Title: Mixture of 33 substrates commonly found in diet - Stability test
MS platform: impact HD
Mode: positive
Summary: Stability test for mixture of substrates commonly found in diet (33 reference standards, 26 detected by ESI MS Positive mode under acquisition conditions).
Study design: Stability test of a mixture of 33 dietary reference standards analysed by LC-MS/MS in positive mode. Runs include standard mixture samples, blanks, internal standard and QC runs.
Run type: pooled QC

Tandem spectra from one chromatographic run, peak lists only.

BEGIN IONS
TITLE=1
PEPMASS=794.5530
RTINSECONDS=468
132.1023 34
132.1388 62
495.2661 36
496.2683 13
551.3287 56
552.3324 34
607.3896 100
608.3907 40
663.4559 86
664.4571 38
END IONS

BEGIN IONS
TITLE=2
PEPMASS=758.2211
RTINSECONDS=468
167.0579 32
225.0443 21
239.0942 47
299.0612 100
300.0627 32
355.0696 28
359.0292 46
415.0378 37
429.0906 22
503.1061 32
END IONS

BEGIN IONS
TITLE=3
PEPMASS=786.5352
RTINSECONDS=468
124.0883 100
125.0910 12
495.2636 24
496.2719 11
551.3270 41
552.3406 13
607.3912 39
608.3966 27
663.4546 17
664.4567 22
END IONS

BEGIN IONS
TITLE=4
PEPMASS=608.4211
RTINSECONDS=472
97.0673 8
184.8927 7
209.0767 9
520.2672 6
605.4525 7
606.4005 6
608.4200 100
END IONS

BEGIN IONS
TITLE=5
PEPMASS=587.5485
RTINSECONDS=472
117.0949 3
418.2556 3
474.3130 6
530.3784 4
543.9096 3
548.9047 3
558.0212 4
561.9151 5
585.4362 6
587.5504 100
END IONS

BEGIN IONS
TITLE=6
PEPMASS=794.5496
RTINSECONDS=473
132.1031 26
132.1386 71
495.2646 37
496.2753 15
551.3289 75
552.3290 34
607.3916 100
608.3967 41
663.4547 96
664.4565 47
END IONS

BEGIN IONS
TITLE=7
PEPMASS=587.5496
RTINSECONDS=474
123.0420 3
267.1188 3
311.1453 4
361.9370 4
474.3045 3
558.0212 6
565.9078 3
585.4095 2
585.4540 7
587.5500 100
END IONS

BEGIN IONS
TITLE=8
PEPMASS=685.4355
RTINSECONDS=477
685.4365 100
685.5681 1
END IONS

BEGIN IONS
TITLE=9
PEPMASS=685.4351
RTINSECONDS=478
647.3610 1
685.4354 100
END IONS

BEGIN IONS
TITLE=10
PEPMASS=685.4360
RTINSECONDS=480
685.4349 100
END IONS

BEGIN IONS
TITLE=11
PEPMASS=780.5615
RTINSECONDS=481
118.1235 100
119.1253 6
124.0865 5
495.2666 15
551.3301 25
552.3340 10
607.3914 34
608.3948 11
663.4532 19
664.4508 12
END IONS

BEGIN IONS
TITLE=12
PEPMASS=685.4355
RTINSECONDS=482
685.4349 100
END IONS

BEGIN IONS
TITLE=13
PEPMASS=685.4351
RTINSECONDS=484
685.4354 100
END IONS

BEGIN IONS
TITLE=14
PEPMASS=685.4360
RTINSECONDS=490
685.4364 100
END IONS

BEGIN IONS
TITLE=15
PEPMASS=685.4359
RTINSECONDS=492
685.4359 100
END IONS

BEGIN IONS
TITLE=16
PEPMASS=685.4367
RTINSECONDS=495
685.4363 100
END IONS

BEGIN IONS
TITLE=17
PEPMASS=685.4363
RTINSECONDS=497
685.4363 100
END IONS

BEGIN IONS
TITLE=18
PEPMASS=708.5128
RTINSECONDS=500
495.2672 87
496.2720 20
497.2719 7
551.3265 100
552.3347 41
607.3905 80
608.3956 44
663.4562 80
664.4592 33
665.4606 10
END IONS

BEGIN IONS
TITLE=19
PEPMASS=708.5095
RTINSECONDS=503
439.1998 12
495.2663 74
496.2716 15
551.3288 100
552.3334 33
607.3908 89
608.3973 46
609.3930 15
663.4510 96
664.4611 27
END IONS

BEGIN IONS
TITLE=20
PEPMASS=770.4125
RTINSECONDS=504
103.1308 4
108.0811 5
495.2700 2
551.3298 4
685.4351 100
686.4403 48
687.4435 11
688.4484 3
767.6522 2
END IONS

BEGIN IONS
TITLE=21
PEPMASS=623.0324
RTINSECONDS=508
331.9578 7
393.9692 14
415.9733 8
455.9863 11
475.9933 20
477.9919 29
540.0067 68
541.0078 12
558.0135 24
623.0349 100
END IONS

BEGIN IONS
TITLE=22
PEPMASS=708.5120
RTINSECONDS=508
439.2083 11
495.2662 69
496.2666 25
551.3331 89
552.3300 30
607.3929 100
608.3943 49
609.4001 11
663.4539 76
664.4586 30
END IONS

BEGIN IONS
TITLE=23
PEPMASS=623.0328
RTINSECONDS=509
329.9667 7
393.9721 13
413.9823 8
415.9711 10
455.9888 11
475.9977 12
477.9891 33
540.0057 77
558.0157 31
623.0327 100
END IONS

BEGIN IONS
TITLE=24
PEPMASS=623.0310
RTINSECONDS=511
393.9753 13
395.9696 7
413.9771 15
415.9704 12
455.9872 17
475.9937 17
477.9888 27
540.0063 76
558.0162 26
623.0347 100
END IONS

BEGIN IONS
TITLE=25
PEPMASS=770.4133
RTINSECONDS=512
102.1280 6
108.0803 5
110.0599 5
197.0781 4
607.3904 4
685.4351 100
686.4391 50
687.4456 13
688.4507 4
767.6344 4
END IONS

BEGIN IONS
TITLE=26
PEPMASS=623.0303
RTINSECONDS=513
393.9712 16
413.9765 7
415.9720 9
455.9875 15
475.9953 22
477.9870 27
540.0062 87
541.0037 10
558.0138 26
623.0344 100
END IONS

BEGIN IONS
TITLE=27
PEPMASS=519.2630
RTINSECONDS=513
176.0683 5
237.1083 5
253.1040 4
519.2605 100
END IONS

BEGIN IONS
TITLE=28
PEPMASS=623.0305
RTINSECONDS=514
331.9554 9
393.9709 12
415.9735 13
455.9849 9
475.9943 10
477.9876 29
540.0068 71
541.0089 9
558.0159 21
623.0304 100
END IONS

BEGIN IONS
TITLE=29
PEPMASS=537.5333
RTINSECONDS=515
281.2963 13
282.2800 100
283.2838 23
299.3055 16
300.3084 6
311.1506 3
497.2769 3
END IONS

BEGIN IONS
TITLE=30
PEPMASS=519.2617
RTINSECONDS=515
107.9708 4
517.3725 10
519.2612 100
END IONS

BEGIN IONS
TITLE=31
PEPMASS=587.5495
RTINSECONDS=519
102.1299 3
162.0563 3
195.0993 3
298.1797 3
318.9164 5
547.8824 3
579.9244 6
585.4823 3
585.5333 14
587.5496 100
END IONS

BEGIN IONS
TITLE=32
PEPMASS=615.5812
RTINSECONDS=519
179.1024 3
237.1091 7
613.5084 4
615.5793 100
END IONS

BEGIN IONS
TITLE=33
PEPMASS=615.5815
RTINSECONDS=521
235.1000 3
267.1309 3
283.1175 3
615.5798 100
END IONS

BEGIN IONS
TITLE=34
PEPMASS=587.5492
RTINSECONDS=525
181.0838 5
196.9934 4
318.9209 4
331.9326 5
547.8988 5
558.0212 4
565.9146 7
579.9320 4
585.5359 11
587.5483 100
END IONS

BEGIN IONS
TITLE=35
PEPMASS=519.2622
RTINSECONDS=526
176.0661 4
299.0603 4
517.2466 5
517.3708 10
519.2621 100
END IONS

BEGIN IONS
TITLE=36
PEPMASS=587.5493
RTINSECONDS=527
318.9172 8
331.9319 4
355.9268 4
547.8991 6
563.9141 4
565.9268 7
579.9277 6
585.5338 12
586.0388 4
587.5471 100
END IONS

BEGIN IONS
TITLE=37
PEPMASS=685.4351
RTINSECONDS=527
685.4353 100
END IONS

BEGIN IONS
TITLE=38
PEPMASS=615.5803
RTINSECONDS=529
209.0768 2
318.9186 2
613.5079 2
615.5797 100
END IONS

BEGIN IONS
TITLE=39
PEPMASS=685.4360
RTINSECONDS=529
685.4359 100
END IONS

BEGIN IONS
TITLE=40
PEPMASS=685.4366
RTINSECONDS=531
685.4368 100
END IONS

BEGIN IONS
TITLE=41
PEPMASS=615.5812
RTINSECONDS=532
209.0708 2
237.1112 3
269.1349 2
612.4271 2
613.4344 3
613.5568 2
615.5793 100
END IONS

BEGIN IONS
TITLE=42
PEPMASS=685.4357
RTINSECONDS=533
685.4368 100
END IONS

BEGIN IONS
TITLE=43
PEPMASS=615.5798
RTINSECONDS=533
123.0432 2
183.0671 2
197.0772 1
318.9208 2
613.5727 2
615.5782 100
END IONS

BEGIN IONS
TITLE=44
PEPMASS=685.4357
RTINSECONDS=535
685.4352 100
END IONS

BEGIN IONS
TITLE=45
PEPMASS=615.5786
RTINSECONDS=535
613.4244 2
613.5536 2
615.5810 100
END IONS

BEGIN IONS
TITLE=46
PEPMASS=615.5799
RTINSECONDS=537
123.0424 2
179.0709 1
179.1064 1
196.9936 2
613.5723 2
615.5826 100
END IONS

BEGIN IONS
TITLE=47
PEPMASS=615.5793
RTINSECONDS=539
115.0742 2
153.0981 2
176.0684 2
335.1890 1
351.0061 1
479.2329 1
613.5208 2
613.5599 2
615.5803 100
END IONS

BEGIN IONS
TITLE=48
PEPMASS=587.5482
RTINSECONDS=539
279.1198 3
318.9158 4
361.9313 4
548.8829 3
563.9135 5
565.9075 6
579.9261 10
580.9238 6
585.5342 4
587.5491 100
END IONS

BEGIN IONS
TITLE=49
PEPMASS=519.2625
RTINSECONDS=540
237.1117 3
277.1403 3
381.2232 3
517.3702 9
519.2620 100
END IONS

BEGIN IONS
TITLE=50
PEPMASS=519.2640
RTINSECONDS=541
163.0710 3
517.3731 5
519.2599 100
END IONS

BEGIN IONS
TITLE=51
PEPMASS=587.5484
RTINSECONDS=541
318.9180 5
355.9327 3
497.2796 4
547.8978 5
579.9307 4
580.9361 6
585.4411 4
585.5285 7
585.5820 4
587.5471 100
END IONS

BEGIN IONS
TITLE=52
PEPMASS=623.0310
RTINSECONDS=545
393.9681 8
413.9791 12
415.9740 8
455.9858 13
475.9924 11
477.9891 33
540.0081 76
541.0119 10
558.0179 29
623.0335 100
END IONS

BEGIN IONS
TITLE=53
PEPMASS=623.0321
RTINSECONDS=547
331.9594 7
393.9714 12
413.9815 7
415.9686 7
455.9830 11
475.9949 19
477.9863 18
540.0071 70
558.0161 28
623.0317 100
END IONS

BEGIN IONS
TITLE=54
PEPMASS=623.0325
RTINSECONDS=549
331.9576 9
393.9713 9
413.9756 12
415.9731 11
455.9859 11
475.9944 16
477.9929 31
540.0059 85
558.0192 29
623.0318 100
END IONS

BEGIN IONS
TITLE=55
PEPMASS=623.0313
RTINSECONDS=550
331.9536 7
393.9704 15
413.9767 9
415.9724 10
455.9890 12
475.9966 16
477.9928 28
540.0070 80
558.0175 26
623.0331 100
END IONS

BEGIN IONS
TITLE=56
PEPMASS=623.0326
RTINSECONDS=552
393.9702 14
413.9791 9
415.9710 8
455.9876 14
475.9932 15
477.9894 24
540.0067 73
541.0086 9
558.0155 24
623.0319 100
END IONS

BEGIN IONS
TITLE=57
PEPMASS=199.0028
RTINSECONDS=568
72.9384 19
90.9489 22
116.9725 39
132.9590 69
134.9596 13
142.9545 14
148.9624 44
150.9689 100
152.9700 19
168.9803 14
END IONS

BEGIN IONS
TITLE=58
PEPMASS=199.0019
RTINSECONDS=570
72.9385 18
90.9486 26
98.9763 13
116.9727 28
132.9590 75
142.9547 15
148.9627 40
150.9694 100
152.9698 18
168.9799 16
END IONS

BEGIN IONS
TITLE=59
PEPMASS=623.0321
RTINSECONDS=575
393.9715 14
413.9771 9
415.9731 11
455.9890 15
475.9935 15
477.9894 27
540.0061 75
541.0082 10
558.0169 29
623.0324 100
END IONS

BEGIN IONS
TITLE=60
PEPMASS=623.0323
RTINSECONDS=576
331.9545 10
393.9713 18
413.9784 11
415.9737 12
455.9875 16
475.9936 20
477.9898 32
540.0062 81
558.0176 30
623.0316 100
END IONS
